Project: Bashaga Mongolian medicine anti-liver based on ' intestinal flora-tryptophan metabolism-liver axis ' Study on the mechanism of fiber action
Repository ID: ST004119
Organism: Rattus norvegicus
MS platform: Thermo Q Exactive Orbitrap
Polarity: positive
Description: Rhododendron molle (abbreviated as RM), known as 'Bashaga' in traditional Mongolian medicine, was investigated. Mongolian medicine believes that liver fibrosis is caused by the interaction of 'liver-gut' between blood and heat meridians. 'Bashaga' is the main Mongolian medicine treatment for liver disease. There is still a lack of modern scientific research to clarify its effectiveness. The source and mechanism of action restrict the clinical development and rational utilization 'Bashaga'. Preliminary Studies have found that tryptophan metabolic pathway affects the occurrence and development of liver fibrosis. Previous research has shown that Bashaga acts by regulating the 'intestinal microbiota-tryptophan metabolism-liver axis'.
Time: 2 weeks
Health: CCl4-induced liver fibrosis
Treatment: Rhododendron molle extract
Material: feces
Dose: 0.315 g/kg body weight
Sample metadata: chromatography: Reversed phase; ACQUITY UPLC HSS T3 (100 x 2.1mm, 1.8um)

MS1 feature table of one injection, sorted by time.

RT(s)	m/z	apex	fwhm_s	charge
82	182.0925	1.7e6	11	-
82	241.1658	1.2e6	9	-
82	309.1653	9.4e5	15	1
82	170.0925	9.2e5	13	-
82	156.1496	6.5e5	9	-
82	293.1705	5.6e5	15	-
82	203.1391	5.5e5	11	-
82	122.0814	3.6e5	11	-
82	218.1499	3.4e5	17	-
82	110.0716	3.2e5	15	-
82	167.1179	3.1e5	9	-
82	351.1758	2.8e5	13	-
82	342.1397	2.5e5	11	-
82	248.1606	1.9e5	11	-
84	187.1442	2.0e6	11	-
84	392.1661	9.8e5	11	-
84	269.1606	4.7e5	13	-
84	136.0969	3.9e5	13	-
84	280.1291	3.3e5	9	-
84	274.1396	3.2e5	11	-
84	288.1188	3.1e5	13	-
84	166.1074	3.0e5	15	-
84	106.0867	2.9e5	11	-
84	282.8833	2.8e5	11	-
84	272.1967	2.8e5	17	-
84	272.1239	2.7e5	13	-
84	261.1556	2.1e5	13	-
86	273.1443	2.1e6	13	1
86	262.0491	1.3e6	11	-
86	291.1549	1.2e6	13	1
86	134.0449	9.3e5	11	-
86	106.0503	8.6e5	9	-
86	357.1324	4.3e5	9	-
86	189.9797	3.8e5	9	-
86	126.0221	3.1e5	11	-
86	329.6550	2.7e5	11	-
86	244.1290	2.7e5	9	-
86	154.0724	2.7e5	9	-
86	286.1760	2.6e5	13	-
86	319.1505	2.2e5	13	-
